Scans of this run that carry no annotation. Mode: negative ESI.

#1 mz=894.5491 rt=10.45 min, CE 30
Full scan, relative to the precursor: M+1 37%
ms2 <- data.frame(mz = c(112.9852, 279.2326),
  intensity = c(100, 8))

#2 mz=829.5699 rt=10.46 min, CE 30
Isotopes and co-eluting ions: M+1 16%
ms2 <- data.frame(mz = c(279.2327, 280.2361, 281.2390, 282.2416, 769.5477),
  intensity = c(78, 100, 55, 15, 11))

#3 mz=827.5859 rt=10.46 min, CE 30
ms2 <- data.frame(mz = c(279.2332, 280.2358, 767.5428),
  intensity = c(100, 64, 7))

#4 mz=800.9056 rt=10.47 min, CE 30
ms2 <- data.frame(mz = c(253.2171, 255.2327, 277.2170, 279.2325, 480.3091, 740.5232),
  intensity = c(40, 45, 100, 54, 5, 14))

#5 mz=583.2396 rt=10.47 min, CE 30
ms2 <- data.frame(mz = c(107.7279, 123.2117, 123.7400, 125.5424, 132.9390, 133.3450, 142.5654, 173.4900, 175.6715, 284.0311, 287.4647),
  intensity = c(14, 12, 13, 13, 16, 14, 13, 100, 15, 14, 16))

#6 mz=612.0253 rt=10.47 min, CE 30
ms2 <- data.frame(mz = c(81.8883, 84.9714, 164.1716, 204.2557, 219.9885, 325.2757, 395.3887, 396.3914),
  intensity = c(10, 10, 9, 10, 12, 10, 100, 25))

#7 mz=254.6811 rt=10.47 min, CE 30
ms2 <- data.frame(mz = c(78.7000, 93.9108, 101.3115, 148.4366, 153.7261, 173.4822, 173.4918, 201.5477, 202.0001, 207.7268, 214.8024),
  intensity = c(13, 14, 14, 17, 13, 59, 100, 15, 16, 15, 16))

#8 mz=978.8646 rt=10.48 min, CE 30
ms2 <- data.frame(mz = c(165.8579, 187.1480, 483.9272, 509.7166, 677.1120, 831.4093),
  intensity = c(84, 88, 98, 100, 85, 81))

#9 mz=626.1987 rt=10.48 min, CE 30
ms2 <- data.frame(mz = c(111.0521, 138.1217, 174.0294, 176.9711, 216.0202, 230.2541, 265.9174, 313.8430, 369.4559, 395.9996, 566.3172, 568.0377),
  intensity = c(94, 88, 88, 77, 86, 100, 95, 88, 98, 98, 85, 88))

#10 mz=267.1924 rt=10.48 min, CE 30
ms2 <- data.frame(mz = c(76.5397, 91.8483, 99.2064, 137.9336, 151.7776, 168.8380, 173.4893, 219.4763, 262.3421),
  intensity = c(15, 15, 14, 17, 16, 17, 100, 13, 16))

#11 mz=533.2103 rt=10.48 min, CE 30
ms2 <- data.frame(mz = c(96.0507, 141.0550, 148.8081, 148.8160, 148.8250, 148.8346, 148.8435, 148.8521, 225.9770, 320.7655, 321.3834, 331.1746, 384.6920),
  intensity = c(22, 22, 25, 42, 60, 100, 60, 45, 21, 21, 24, 23, 20))

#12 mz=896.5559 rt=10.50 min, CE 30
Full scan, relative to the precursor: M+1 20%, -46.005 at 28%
ms2 <- data.frame(mz = c(112.9853, 113.9883, 114.9893, 279.2319, 280.2361),
  intensity = c(100, 8, 5, 7, 4))

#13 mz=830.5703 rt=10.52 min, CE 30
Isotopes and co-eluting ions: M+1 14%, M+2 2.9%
ms2 <- data.frame(mz = c(279.2326, 280.2361, 281.2390, 282.2415, 283.2443, 770.5489),
  intensity = c(64, 100, 73, 29, 7, 11))

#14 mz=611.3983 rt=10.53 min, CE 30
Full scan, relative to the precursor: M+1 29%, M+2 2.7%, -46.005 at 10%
ms2 <- data.frame(mz = c(143.1354, 246.8880, 281.1444, 299.2190, 306.7742, 376.2300, 395.3887, 405.7628, 405.7949, 405.8558, 611.3980),
  intensity = c(1, 1, 1, 1, 1, 1, 24, 1, 1, 1, 100))

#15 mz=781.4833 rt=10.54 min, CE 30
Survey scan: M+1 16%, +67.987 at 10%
ms2 <- data.frame(mz = c(84.1148, 255.2324, 256.2359, 277.2169, 278.2204, 279.2327, 300.2069, 453.2778, 605.2607, 713.4958),
  intensity = c(4, 36, 17, 100, 74, 6, 5, 5, 6, 9))

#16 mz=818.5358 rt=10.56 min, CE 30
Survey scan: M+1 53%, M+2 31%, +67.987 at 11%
ms2 <- data.frame(mz = c(279.2326, 280.2359, 281.2377, 766.5407),
  intensity = c(100, 12, 6, 5))

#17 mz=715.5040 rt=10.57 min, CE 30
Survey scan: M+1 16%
ms2 <- data.frame(mz = c(127.0510, 202.1273, 255.2326, 256.2359, 257.2392, 277.2170, 278.2206, 279.2223, 280.2260, 382.2805, 408.8093, 408.8393, 609.1112, 715.5000),
  intensity = c(7, 8, 39, 39, 19, 66, 100, 53, 21, 7, 9, 10, 8, 7))

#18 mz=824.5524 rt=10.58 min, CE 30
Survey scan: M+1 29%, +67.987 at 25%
ms2 <- data.frame(mz = c(168.0429, 255.2326, 277.2170, 279.2326, 280.2362, 301.2170, 504.3084, 764.5236),
  intensity = c(4, 7, 98, 100, 6, 6, 8, 8))

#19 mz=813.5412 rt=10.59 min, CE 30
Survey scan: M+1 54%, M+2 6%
ms2 <- data.frame(mz = c(112.9853, 122.9897, 279.2325, 330.2007, 355.1393, 399.1674, 450.9728, 488.9865, 597.8835, 614.9476, 685.5300, 774.9226),
  intensity = c(100, 6, 18, 6, 6, 8, 7, 6, 6, 7, 28, 6))

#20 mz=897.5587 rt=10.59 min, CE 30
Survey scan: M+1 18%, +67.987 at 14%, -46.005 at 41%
ms2 <- data.frame(mz = c(98.1137, 112.9854, 114.9897, 250.2710, 283.8993, 297.1598, 322.1165, 407.3723, 550.0412, 565.0891, 855.9574),
  intensity = c(11, 100, 14, 12, 11, 10, 12, 14, 11, 13, 12))

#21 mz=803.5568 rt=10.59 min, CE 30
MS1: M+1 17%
ms2 <- data.frame(mz = c(239.2293, 254.2207, 255.2327, 256.2364, 257.2402, 277.2169, 278.2201, 279.2234, 280.2235, 345.2643, 406.8197, 519.4687, 652.0024, 743.5303),
  intensity = c(13, 21, 39, 40, 15, 75, 100, 42, 14, 12, 12, 14, 12, 22))

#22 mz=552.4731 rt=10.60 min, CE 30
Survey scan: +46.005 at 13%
ms2 <- data.frame(mz = c(250.7870, 255.2325, 256.2362, 260.1042, 260.1193, 278.2210, 295.2277, 296.2309, 313.2388, 314.2415, 405.9597, 441.7799, 476.4472, 503.8699),
  intensity = c(8, 90, 100, 8, 8, 11, 42, 61, 8, 15, 8, 8, 9, 9))

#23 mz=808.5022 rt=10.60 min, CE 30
ms2 <- data.frame(mz = c(152.9955, 169.0505, 218.1666, 262.9395, 277.2167, 278.2209, 279.2331, 280.2359, 281.2393, 283.2638, 329.3654, 411.3565, 622.3727, 740.5112),
  intensity = c(12, 8, 9, 9, 40, 25, 99, 100, 35, 27, 9, 11, 9, 15))

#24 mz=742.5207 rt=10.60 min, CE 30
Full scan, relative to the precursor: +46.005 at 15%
ms2 <- data.frame(mz = c(148.8141, 148.8226, 148.8326, 148.8419, 148.8519, 277.2168, 278.2210, 279.2327, 280.2361, 281.2373, 282.2425, 413.8980, 534.4899, 742.5178),
  intensity = c(23, 37, 66, 25, 25, 27, 21, 100, 78, 66, 40, 13, 22, 13))

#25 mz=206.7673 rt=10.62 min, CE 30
ms2 <- data.frame(mz = c(77.6537, 83.6919, 90.8190, 126.4426, 148.5847, 173.4843, 173.4939, 190.3159),
  intensity = c(13, 14, 11, 12, 11, 100, 46, 13))

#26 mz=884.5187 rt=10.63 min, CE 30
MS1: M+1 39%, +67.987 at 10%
ms2 <- data.frame(mz = c(102.9566, 103.9626, 117.9748, 148.8117, 148.8208, 148.8305, 148.8409, 148.8505, 148.8590, 161.9980, 237.8832, 279.2328, 554.0906, 660.8591),
  intensity = c(100, 9, 11, 16, 30, 48, 28, 19, 16, 11, 9, 32, 10, 11))

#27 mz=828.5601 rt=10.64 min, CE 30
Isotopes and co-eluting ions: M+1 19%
ms2 <- data.frame(mz = c(279.2330, 280.2361, 281.2385, 768.5454),
  intensity = c(100, 99, 35, 11))

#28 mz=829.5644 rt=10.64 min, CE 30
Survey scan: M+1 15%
ms2 <- data.frame(mz = c(279.2329, 280.2361, 281.2388, 282.2403, 769.5474),
  intensity = c(73, 100, 55, 12, 12))

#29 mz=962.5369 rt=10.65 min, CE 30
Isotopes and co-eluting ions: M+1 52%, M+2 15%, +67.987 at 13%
ms2 <- data.frame(mz = c(112.9853, 279.2323),
  intensity = c(100, 4))

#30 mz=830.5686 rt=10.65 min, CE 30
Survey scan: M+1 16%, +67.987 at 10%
ms2 <- data.frame(mz = c(279.2327, 280.2360, 281.2389, 282.2410, 283.2444, 507.3183, 770.5531),
  intensity = c(55, 100, 64, 24, 5, 7, 10))

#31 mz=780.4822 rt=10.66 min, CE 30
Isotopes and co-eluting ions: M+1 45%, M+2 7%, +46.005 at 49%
ms2 <- data.frame(mz = c(255.2326, 277.2169, 452.2776, 712.4927),
  intensity = c(35, 100, 4, 7))

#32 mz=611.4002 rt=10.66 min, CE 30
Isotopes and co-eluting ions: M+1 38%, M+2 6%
ms2 <- data.frame(mz = c(94.9160, 148.8140, 148.8213, 148.8305, 148.8395, 148.8480, 148.8558, 200.9311, 268.1956, 269.2485, 281.2031, 395.3886, 420.9316, 611.3980),
  intensity = c(2, 4, 6, 10, 7, 5, 3, 2, 2, 3, 2, 30, 2, 100))

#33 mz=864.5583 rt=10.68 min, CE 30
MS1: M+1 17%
ms2 <- data.frame(mz = c(152.9951, 223.0007, 241.0115, 242.0151, 243.0160, 279.2328, 280.2367, 281.2383, 283.2641, 284.2667, 285.2708, 420.2593, 584.3168, 864.5582),
  intensity = c(11, 6, 30, 7, 13, 21, 21, 11, 22, 22, 9, 9, 8, 100))

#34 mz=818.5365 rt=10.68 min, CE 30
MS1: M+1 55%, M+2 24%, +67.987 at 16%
ms2 <- data.frame(mz = c(277.2168, 279.2325, 280.2359, 281.2389),
  intensity = c(6, 100, 17, 5))

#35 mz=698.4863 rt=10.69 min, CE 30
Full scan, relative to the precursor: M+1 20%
ms2 <- data.frame(mz = c(78.9586, 152.9955, 279.2325, 280.2359, 281.2484, 282.2516, 335.1790, 372.1707, 416.2296, 417.2396, 418.2458, 435.2528, 436.2530, 649.6586),
  intensity = c(24, 86, 76, 80, 100, 85, 9, 7, 14, 9, 12, 11, 7, 8))

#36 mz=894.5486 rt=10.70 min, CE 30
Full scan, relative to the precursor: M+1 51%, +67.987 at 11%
ms2 <- data.frame(mz = c(112.9852, 279.2326),
  intensity = c(100, 8))

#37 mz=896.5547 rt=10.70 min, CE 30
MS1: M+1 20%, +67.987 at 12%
ms2 <- data.frame(mz = c(112.9853, 113.9883, 114.9893),
  intensity = c(100, 7, 6))

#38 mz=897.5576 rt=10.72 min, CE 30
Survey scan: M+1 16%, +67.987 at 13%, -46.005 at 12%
ms2 <- data.frame(mz = c(112.9853, 143.0525, 148.8083, 148.8167, 148.8255, 148.8353, 148.8444, 148.8527, 148.8624, 148.8704, 255.0859, 386.1774, 440.9417, 449.2952),
  intensity = c(100, 14, 21, 36, 34, 60, 35, 21, 12, 14, 12, 15, 15, 11))

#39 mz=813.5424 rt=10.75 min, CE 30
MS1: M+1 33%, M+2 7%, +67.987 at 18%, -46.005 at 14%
ms2 <- data.frame(mz = c(112.9853, 169.0365, 243.9402, 279.2329, 407.2927, 407.3216, 685.5294),
  intensity = c(100, 6, 6, 13, 9, 9, 15))

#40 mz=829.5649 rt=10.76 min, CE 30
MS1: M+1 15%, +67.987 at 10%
ms2 <- data.frame(mz = c(278.2201, 279.2328, 280.2360, 281.2387, 282.2395, 506.3153, 769.5477),
  intensity = c(6, 76, 100, 58, 12, 5, 10))

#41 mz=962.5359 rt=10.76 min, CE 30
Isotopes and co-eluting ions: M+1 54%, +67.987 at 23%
ms2 <- data.frame(mz = c(112.9853, 279.2336),
  intensity = c(100, 5))

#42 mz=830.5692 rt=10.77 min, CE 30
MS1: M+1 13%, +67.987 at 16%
ms2 <- data.frame(mz = c(87.8804, 164.0914, 224.1722, 279.2328, 280.2362, 281.2386, 282.2412, 668.0377, 770.5544),
  intensity = c(4, 5, 5, 61, 100, 75, 33, 6, 15))

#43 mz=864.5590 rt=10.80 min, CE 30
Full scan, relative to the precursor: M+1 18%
ms2 <- data.frame(mz = c(152.9953, 241.0121, 242.0151, 243.0169, 279.2332, 280.2362, 283.2636, 284.2679, 285.2698, 421.2630, 583.3181, 584.3201, 660.5148, 864.5582),
  intensity = c(10, 33, 13, 9, 30, 17, 22, 28, 13, 14, 8, 10, 19, 100))

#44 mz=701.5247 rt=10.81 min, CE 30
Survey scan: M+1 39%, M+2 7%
ms2 <- data.frame(mz = c(78.9588, 140.0115, 241.2168, 279.2332, 280.2359, 701.5233),
  intensity = c(19, 100, 6, 12, 9, 93))

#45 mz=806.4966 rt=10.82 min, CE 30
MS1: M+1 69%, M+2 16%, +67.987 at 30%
ms2 <- data.frame(mz = c(277.2169, 279.2326, 281.2484, 738.5084),
  intensity = c(17, 100, 7, 5))

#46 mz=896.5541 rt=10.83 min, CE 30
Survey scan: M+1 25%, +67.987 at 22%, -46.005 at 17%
ms2 <- data.frame(mz = c(112.9853, 113.9884, 114.9893, 279.2326),
  intensity = c(100, 8, 4, 5))

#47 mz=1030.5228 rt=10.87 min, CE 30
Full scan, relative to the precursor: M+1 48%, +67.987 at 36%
ms2 <- data.frame(mz = c(112.9854, 348.7842, 368.7699, 400.9999, 407.8456, 418.3271, 590.4501, 687.4133, 695.6943, 855.7656, 953.1234, 958.9086),
  intensity = c(100, 8, 9, 9, 9, 9, 9, 9, 9, 9, 10, 11))

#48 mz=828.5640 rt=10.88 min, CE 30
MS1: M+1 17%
ms2 <- data.frame(mz = c(278.2204, 279.2327, 280.2361, 281.2384, 768.5453),
  intensity = c(4, 100, 97, 34, 9))

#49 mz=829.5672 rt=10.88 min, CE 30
ms2 <- data.frame(mz = c(279.2327, 280.2361, 281.2388, 282.2405, 506.3167, 769.5486),
  intensity = c(71, 100, 52, 12, 4, 10))

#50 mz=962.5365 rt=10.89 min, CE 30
ms2 <- data.frame(mz = c(96.9496, 112.9853, 127.1237, 182.8168, 306.6766, 403.1065, 543.6039, 564.7719, 847.0363, 881.6245),
  intensity = c(4, 100, 5, 4, 4, 5, 5, 5, 4, 5))

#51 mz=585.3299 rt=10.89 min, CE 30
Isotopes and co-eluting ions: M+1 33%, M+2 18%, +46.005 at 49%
ms2 <- data.frame(mz = c(159.0844),
  intensity = c(100))

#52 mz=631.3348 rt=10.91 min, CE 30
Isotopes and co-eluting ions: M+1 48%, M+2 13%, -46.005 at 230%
ms2 <- data.frame(mz = c(159.0844),
  intensity = c(100))

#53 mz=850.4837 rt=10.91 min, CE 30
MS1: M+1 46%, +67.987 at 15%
ms2 <- data.frame(mz = c(255.2327, 279.2326, 452.2787, 714.5071),
  intensity = c(33, 100, 6, 28))

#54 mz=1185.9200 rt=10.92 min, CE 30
ms2 <- data.frame(mz = c(100.0381, 100.8749, 121.0853, 128.8528, 240.1145, 258.8313, 407.2976, 407.3279, 508.6652, 602.0325, 812.9406, 886.7410),
  intensity = c(80, 76, 86, 95, 81, 73, 93, 100, 84, 79, 88, 88))

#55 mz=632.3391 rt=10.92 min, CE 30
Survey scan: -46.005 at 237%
ms2 <- data.frame(mz = c(159.0844, 160.0877),
  intensity = c(100, 13))

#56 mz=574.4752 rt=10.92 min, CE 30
ms2 <- data.frame(mz = c(77.9077, 91.0954, 106.8498, 155.8015, 228.1079, 268.9346, 308.0916, 408.8678, 422.1229, 423.9545, 441.4352, 487.2022),
  intensity = c(76, 100, 72, 79, 84, 88, 83, 85, 75, 92, 66, 73))

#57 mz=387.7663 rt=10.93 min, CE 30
ms2 <- data.frame(mz = c(147.0635, 155.1178, 179.1984, 243.2787),
  intensity = c(90, 100, 93, 88))

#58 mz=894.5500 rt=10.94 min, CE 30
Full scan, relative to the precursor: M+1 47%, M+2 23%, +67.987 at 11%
ms2 <- data.frame(mz = c(112.9853, 279.2329),
  intensity = c(100, 12))

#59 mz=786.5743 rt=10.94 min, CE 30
ms2 <- data.frame(mz = c(78.9588, 89.0242, 152.9955, 278.2120, 279.2327, 281.2484, 283.2639, 415.2251, 417.2409, 419.2564, 437.2669, 560.5040, 699.4966),
  intensity = c(5, 5, 43, 5, 39, 18, 100, 7, 6, 35, 18, 6, 16))

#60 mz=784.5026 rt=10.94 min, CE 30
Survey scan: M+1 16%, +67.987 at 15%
ms2 <- data.frame(mz = c(152.9954, 255.2329, 256.2359, 257.2390, 279.2327, 280.2361, 281.2381, 281.2488, 283.2642, 417.2408, 716.5146),
  intensity = c(10, 16, 19, 5, 100, 54, 14, 15, 20, 5, 10))

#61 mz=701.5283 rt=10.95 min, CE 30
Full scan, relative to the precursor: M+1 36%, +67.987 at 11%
ms2 <- data.frame(mz = c(78.9588, 140.0115, 279.2327, 701.5231),
  intensity = c(20, 100, 5, 94))

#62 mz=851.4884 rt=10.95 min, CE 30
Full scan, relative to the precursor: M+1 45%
ms2 <- data.frame(mz = c(78.0275, 255.2330, 256.2364, 279.2325, 280.2360, 407.7162, 463.7349, 522.1814, 715.5125),
  intensity = c(7, 40, 22, 100, 81, 8, 9, 9, 40))

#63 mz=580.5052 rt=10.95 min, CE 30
ms2 <- data.frame(mz = c(171.1021, 277.2164, 278.2206, 281.2484, 282.2516, 283.2638, 284.2673, 295.2277, 296.2310, 297.2431, 298.2468, 313.2375, 314.2415, 534.4876),
  intensity = c(13, 13, 16, 33, 42, 95, 100, 77, 79, 39, 34, 13, 18, 13))

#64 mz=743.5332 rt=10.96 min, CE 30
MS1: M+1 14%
ms2 <- data.frame(mz = c(140.0115, 279.2327, 280.2361, 281.2388, 281.2497, 282.2533, 283.2545, 284.2574, 743.5347),
  intensity = c(5, 67, 100, 46, 16, 51, 37, 14, 5))

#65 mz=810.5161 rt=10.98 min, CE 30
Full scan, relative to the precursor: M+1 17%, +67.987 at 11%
ms2 <- data.frame(mz = c(279.2326, 280.2360, 281.2376, 281.2481, 282.2516, 283.2545, 742.5304),
  intensity = c(100, 92, 15, 33, 43, 17, 19))

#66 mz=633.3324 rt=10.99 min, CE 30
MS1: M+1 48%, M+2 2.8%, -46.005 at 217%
ms2 <- data.frame(mz = c(159.0844, 160.0844, 160.0880, 161.0813),
  intensity = c(100, 5, 10, 17))

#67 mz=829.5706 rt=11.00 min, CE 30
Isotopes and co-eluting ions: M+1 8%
ms2 <- data.frame(mz = c(278.2196, 279.2328, 280.2362, 281.2384, 282.2401, 506.3163, 769.5479),
  intensity = c(4, 74, 100, 46, 12, 4, 10))

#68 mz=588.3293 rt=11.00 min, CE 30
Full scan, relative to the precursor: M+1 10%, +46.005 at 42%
ms2 <- data.frame(mz = c(159.0844, 160.0836, 160.0878, 161.0813, 161.0883, 162.0848),
  intensity = c(100, 9, 22, 30, 6, 5))

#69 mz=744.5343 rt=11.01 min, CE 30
ms2 <- data.frame(mz = c(89.0242, 279.2326, 280.2362, 281.2359, 281.2496, 282.2390, 282.2517, 283.2555, 284.2567, 285.2601, 381.0125, 524.1152, 536.5038, 744.5357),
  intensity = c(7, 73, 100, 63, 17, 15, 37, 37, 22, 7, 5, 5, 14, 11))

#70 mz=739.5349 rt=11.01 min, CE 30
ms2 <- data.frame(mz = c(277.2172, 278.2203, 279.2327, 280.2361, 281.2482, 282.2512, 687.5422),
  intensity = c(15, 11, 100, 69, 9, 6, 5))

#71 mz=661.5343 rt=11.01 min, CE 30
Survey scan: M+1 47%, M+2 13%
ms2 <- data.frame(mz = c(78.9588, 140.0115, 661.5272),
  intensity = c(8, 40, 100))

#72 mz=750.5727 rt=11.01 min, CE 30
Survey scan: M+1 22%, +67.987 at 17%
ms2 <- data.frame(mz = c(78.9586, 168.0430, 169.0464, 227.2014, 255.2326, 277.2170, 279.2329, 688.5491, 689.5498, 690.5541),
  intensity = c(5, 17, 4, 18, 17, 20, 19, 10, 16, 100))

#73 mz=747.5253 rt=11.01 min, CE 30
ms2 <- data.frame(mz = c(168.0429, 687.5445),
  intensity = c(16, 100))

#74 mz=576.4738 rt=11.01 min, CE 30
ms2 <- data.frame(mz = c(148.8150, 148.8247, 148.8363, 148.8447, 148.8559, 148.8644, 171.1025, 281.2483, 282.2518, 293.2112, 294.2158, 311.2231, 312.2250, 576.4730),
  intensity = c(25, 33, 49, 22, 24, 13, 15, 98, 100, 60, 46, 40, 34, 21))

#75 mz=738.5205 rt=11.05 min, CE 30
ms2 <- data.frame(mz = c(277.2171, 279.2327, 281.2482),
  intensity = c(16, 100, 7))

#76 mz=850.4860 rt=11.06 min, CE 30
ms2 <- data.frame(mz = c(193.1930, 255.2325, 279.2326, 311.7852, 452.2786, 714.5073),
  intensity = c(4, 34, 100, 5, 7, 27))

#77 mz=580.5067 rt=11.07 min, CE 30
ms2 <- data.frame(mz = c(233.1910, 277.2177, 281.2494, 282.2527, 282.2803, 283.2639, 284.2675, 295.2276, 296.2309, 297.2438, 298.2486, 308.2967, 504.4783, 534.4898),
  intensity = c(39, 21, 20, 19, 67, 100, 83, 77, 74, 17, 13, 22, 89, 54))

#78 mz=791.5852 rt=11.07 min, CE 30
ms2 <- data.frame(mz = c(78.9585, 168.0428, 169.0458, 170.0467, 730.5568, 731.5611),
  intensity = c(10, 43, 7, 5, 9, 100))

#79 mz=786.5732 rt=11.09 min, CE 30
ms2 <- data.frame(mz = c(78.9588, 89.0242, 152.9955, 279.2326, 281.2485, 283.2639, 415.2245, 417.2410, 419.2563, 437.2668, 560.5049, 578.5139, 699.4971),
  intensity = c(7, 5, 38, 38, 17, 100, 8, 5, 35, 21, 7, 4, 16))

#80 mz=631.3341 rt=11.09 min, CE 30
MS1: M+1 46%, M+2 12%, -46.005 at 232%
ms2 <- data.frame(mz = c(159.0844),
  intensity = c(100))

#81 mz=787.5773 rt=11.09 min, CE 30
ms2 <- data.frame(mz = c(78.9588, 152.9956, 279.2323, 280.2361, 281.2485, 282.2520, 283.2640, 284.2673, 419.2560, 420.2599, 437.2679, 438.2701, 561.5087, 700.5009),
  intensity = c(20, 64, 34, 29, 17, 16, 100, 71, 29, 37, 17, 17, 9, 25))

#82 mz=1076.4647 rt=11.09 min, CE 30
ms2 <- data.frame(mz = c(75.0105, 115.0588, 144.9110, 154.8330, 155.1750, 355.1928, 378.3601, 407.1853, 466.3307, 536.7335, 568.9075, 937.7190, 977.9064),
  intensity = c(66, 58, 56, 59, 59, 67, 60, 100, 83, 70, 71, 73, 71))

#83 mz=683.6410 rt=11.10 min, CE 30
ms2 <- data.frame(mz = c(227.2319, 304.2130, 339.2646, 391.8378, 406.6762, 406.7043),
  intensity = c(81, 91, 100, 81, 91, 87))

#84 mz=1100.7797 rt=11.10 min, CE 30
ms2 <- data.frame(mz = c(126.8359, 407.2757, 419.1292, 442.4458, 722.6538, 814.1942, 965.6931),
  intensity = c(93, 79, 100, 86, 84, 84, 85))

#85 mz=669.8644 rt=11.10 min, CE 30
ms2 <- data.frame(mz = c(124.9290, 162.0100, 180.9883, 291.0710, 346.7943, 486.8473, 491.4011, 539.9371, 585.5189),
  intensity = c(78, 100, 80, 86, 88, 81, 99, 86, 100))

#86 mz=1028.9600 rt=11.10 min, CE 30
ms2 <- data.frame(mz = c(148.8149, 148.8230, 148.8321, 148.8418, 148.8503, 148.8593, 148.8844, 333.3350, 359.4276, 689.8848, 904.4214, 965.7058),
  intensity = c(39, 58, 100, 56, 37, 29, 19, 18, 18, 20, 23, 18))

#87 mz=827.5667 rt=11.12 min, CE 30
ms2 <- data.frame(mz = c(279.2326, 280.2360, 767.5423),
  intensity = c(100, 62, 8))

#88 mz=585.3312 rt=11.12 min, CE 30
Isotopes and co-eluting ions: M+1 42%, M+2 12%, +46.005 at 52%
ms2 <- data.frame(mz = c(159.0844),
  intensity = c(100))

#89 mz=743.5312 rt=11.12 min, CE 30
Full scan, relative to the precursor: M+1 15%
ms2 <- data.frame(mz = c(140.0113, 255.2331, 277.2169, 278.2204, 279.2339, 280.2364, 281.2395, 282.2537, 283.2538, 284.2562, 284.2682, 285.2703, 743.5302),
  intensity = c(5, 5, 15, 26, 72, 100, 45, 47, 31, 7, 7, 6, 8))

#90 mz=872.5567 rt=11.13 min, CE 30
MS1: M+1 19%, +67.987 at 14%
ms2 <- data.frame(mz = c(89.0244, 112.9854, 113.9889, 114.9897, 148.8169, 148.8260, 148.8370, 148.8476, 148.8581, 279.2336, 296.1720),
  intensity = c(4, 100, 8, 6, 6, 11, 14, 7, 6, 14, 4))

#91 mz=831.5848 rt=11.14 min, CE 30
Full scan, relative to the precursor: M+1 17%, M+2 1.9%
ms2 <- data.frame(mz = c(168.0429, 279.2327, 280.2361, 281.2386, 281.2481, 282.2525, 283.2547, 284.2570, 771.5638),
  intensity = c(6, 75, 100, 21, 57, 92, 54, 15, 20))

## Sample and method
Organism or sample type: Helicoverpa armigera
MS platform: Thermo Fusion Tribrid Orbitrap
Treatment: artificial diet (control)
Time: early response (0.5-6 h)
Medium: artificial diet
Method: negative mode
Material: whole larvae
Sample: chromatography: Reversed phase; ACQUITY UPLC HSS T3 (100 x 2.1mm,1.8um)
Project: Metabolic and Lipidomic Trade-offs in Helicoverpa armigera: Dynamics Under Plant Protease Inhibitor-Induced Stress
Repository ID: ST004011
